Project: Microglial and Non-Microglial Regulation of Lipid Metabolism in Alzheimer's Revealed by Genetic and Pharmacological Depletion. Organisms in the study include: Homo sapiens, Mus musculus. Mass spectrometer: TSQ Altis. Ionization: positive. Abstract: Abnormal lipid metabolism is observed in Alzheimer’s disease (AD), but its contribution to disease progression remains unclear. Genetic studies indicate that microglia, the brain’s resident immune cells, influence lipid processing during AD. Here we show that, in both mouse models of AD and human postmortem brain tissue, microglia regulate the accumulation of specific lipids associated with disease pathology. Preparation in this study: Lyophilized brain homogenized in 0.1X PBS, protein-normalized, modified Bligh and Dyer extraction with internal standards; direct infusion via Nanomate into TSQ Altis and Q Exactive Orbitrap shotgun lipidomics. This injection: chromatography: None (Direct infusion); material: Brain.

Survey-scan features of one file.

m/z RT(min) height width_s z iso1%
707.9 6.37 3.0e5 7 - -
871.8 6.37 2.9e5 11 - -
614.9 6.38 4.2e5 8 - -
654.4 6.38 3.2e5 86 - -
777.5 6.39 7.6e5 11 - -
655.7 6.39 3.3e5 18 - -
759.0 6.41 4.0e5 5 - -
885.4 6.41 3.4e5 18 - -
983.5 6.41 3.4e5 9 - -
730.5 6.43 4.5e5 19 - -
879.1 6.43 3.0e5 10 - -
756.2 6.45 3.3e5 8 - -
963.3 6.45 3.0e5 2 - -
670.7 6.46 5.2e5 9 1 34
663.5 6.46 3.0e5 30 - -
925.5 6.47 3.8e5 8 - -
684.5 6.47 3.1e5 58 - -
882.8 6.47 2.9e5 3 - -
971.5 6.49 3.5e5 17 - -
641.4 6.49 3.2e5 18 - -
785.5 6.50 3.8e5 23 - -
996.5 6.50 3.2e5 93 - -
687.7 6.51 2.9e5 18 - -
955.4 6.53 2.9e5 51 - -
710.5 6.54 4.2e5 31 - -
884.7 6.54 4.0e5 10 - -
755.0 6.54 3.5e5 11 - -
727.4 6.54 3.3e5 8 - -
988.5 6.54 3.1e5 15 - -
873.8 6.54 3.1e5 14 - -
669.0 6.54 3.0e5 9 - -
952.4 6.55 3.6e5 9 - -
779.2 6.57 4.4e5 9 - -
916.7 6.57 2.9e5 8 - -
986.4 6.59 3.2e5 18 - -
749.1 6.59 3.0e5 6 - -
892.5 6.62 4.6e5 361 - -
603.7 6.63 2.9e5 20 - -
730.4 6.65 3.0e5 15 - -
733.4 6.65 2.9e5 21 - -
